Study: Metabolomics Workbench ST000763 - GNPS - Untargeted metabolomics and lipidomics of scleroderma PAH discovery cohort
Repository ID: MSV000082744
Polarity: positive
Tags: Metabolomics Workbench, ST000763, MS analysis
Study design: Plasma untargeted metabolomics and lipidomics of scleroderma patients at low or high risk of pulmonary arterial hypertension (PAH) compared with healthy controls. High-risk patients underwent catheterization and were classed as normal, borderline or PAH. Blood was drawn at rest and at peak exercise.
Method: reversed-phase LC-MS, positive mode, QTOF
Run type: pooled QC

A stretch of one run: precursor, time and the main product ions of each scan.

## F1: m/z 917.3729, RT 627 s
612.8825 100
613.8881 55
611.8798 8
614.8917 5

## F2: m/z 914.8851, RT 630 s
615.5331 100
617.5497 80
601.5178 72
897.7862 34
627.5324 16
603.5302 15
589.5189 11
591.5322 11
629.5486 11
634.6484 8
896.8794 8
632.6318 7
599.5013 5
879.7797 5
587.5009 4
641.5491 3
605.5452 3
650.6450 2
263.2377 2
339.2896 2

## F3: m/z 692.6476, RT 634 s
370.3555 100
371.3586 63
369.3518 42
675.5988 4
161.1324 2
147.1168 2
135.1156 2
244.2141 2
243.2103 1
162.1358 1
288.2774 1
175.1481 1
233.2248 1
259.2403 1
149.1313 1

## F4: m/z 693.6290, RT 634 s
371.3587 100
370.3559 96
693.6268 78
372.3606 41
369.3532 27
162.1329 3
676.6115 3
147.1155 2
395.3635 2
149.1305 2
205.1947 2
161.1321 2
136.1195 2
233.2275 2
691.4055 2
288.2720 2
234.2300 2
245.2255 2
243.2097 2
217.1877 2
230.2060 2
175.1505 2
261.2482 2
244.2112 2
258.2274 2
135.1191 1
148.1198 1
259.2458 1

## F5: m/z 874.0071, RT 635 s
576.5068 100
575.4985 62
856.7467 55
600.5004 41
599.5059 32
838.7250 30
574.4876 24
601.5198 19
602.5016 18
574.5906 15
600.5215 14
856.8583 13
576.6180 12
600.5979 11
588.5405 11
578.5389 11
577.5090 11
603.5309 11
573.4905 10
856.7775 8
573.4670 6
340.3097 4
574.4671 4
314.2729 4
552.5035 4
549.4919 4
786.6270 3
758.6287 3

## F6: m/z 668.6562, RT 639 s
370.3549 100
371.3585 79
369.3518 51
161.1326 3
147.1169 3
162.1360 2
244.2142 2
135.1169 2
243.2109 2
148.1201 2
175.1481 2
259.2394 2
288.2769 2
149.1318 2
260.2459 2
258.2302 1
234.2295 1
176.1512 1
233.2262 1
651.5975 1
203.1793 1
189.1635 1
136.1204 1
287.2713 1
245.2192 1
216.1829 1
215.1795 1
204.1828 1

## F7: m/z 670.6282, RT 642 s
371.3578 100
670.6281 98
372.3613 82
370.3546 65
373.3648 27
369.3511 15
162.1329 3
245.2180 2
653.6234 2
135.1164 2
147.1176 2
288.2709 2
161.1324 2
88.1130 2
148.1163 2
260.2387 2
176.1528 2
218.1974 2
234.2309 2
175.1467 1
136.1194 1
617.1934 1
137.1231 1
262.2506 1
274.2591 1
243.2099 1
233.2227 1
258.2337 1

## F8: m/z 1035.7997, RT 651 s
871.7783 100
1018.7454 95
575.5021 92
579.5406 78
576.5035 73
975.8035 34
986.7659 27
873.7822 24
1018.8446 23
1018.8807 23
975.7133 23
738.6500 16
706.4816 16
479.2219 16
931.8334 15
1018.7104 13
1018.7842 13
187.0968 12
732.5159 11
369.3528 10
370.3191 9
576.4794 9
764.6951 7
185.1617 7
1002.7770 6
337.2634 4

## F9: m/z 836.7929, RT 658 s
563.5387 100
836.8014 99
537.5220 57
819.7784 19
577.5197 16
565.5558 13
535.5095 7
551.5000 7
591.5704 6
579.5309 4
549.4893 4
776.5926 2
184.0721 2
651.5327 1
801.8225 1
593.5866 1
777.5630 1
647.6183 1

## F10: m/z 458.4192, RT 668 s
458.4171 100
88.1139 98
398.2903 8
285.1851 8
398.3057 7
397.2880 3
371.3274 3
441.3202 2
286.1691 2
89.1194 2
173.0362 1
375.1831 1
102.1229 1
315.1626 1
132.1407 1
227.1423 1

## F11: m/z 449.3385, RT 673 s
449.3414 100
59.0633 59
102.1291 16
88.1129 3
362.3065 3
389.2007 2
84.0819 2
389.2531 2
89.1109 1
156.0739 1

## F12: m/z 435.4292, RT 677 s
88.1135 100
435.4316 49
352.2035 30
352.2305 13
352.1648 11
355.2753 8
348.3211 8
102.1300 7
84.0804 7
375.1632 6
310.1525 6
348.3137 5
417.3462 5
400.3271 5
348.2012 5
127.0816 3
198.1310 2
89.1160 2
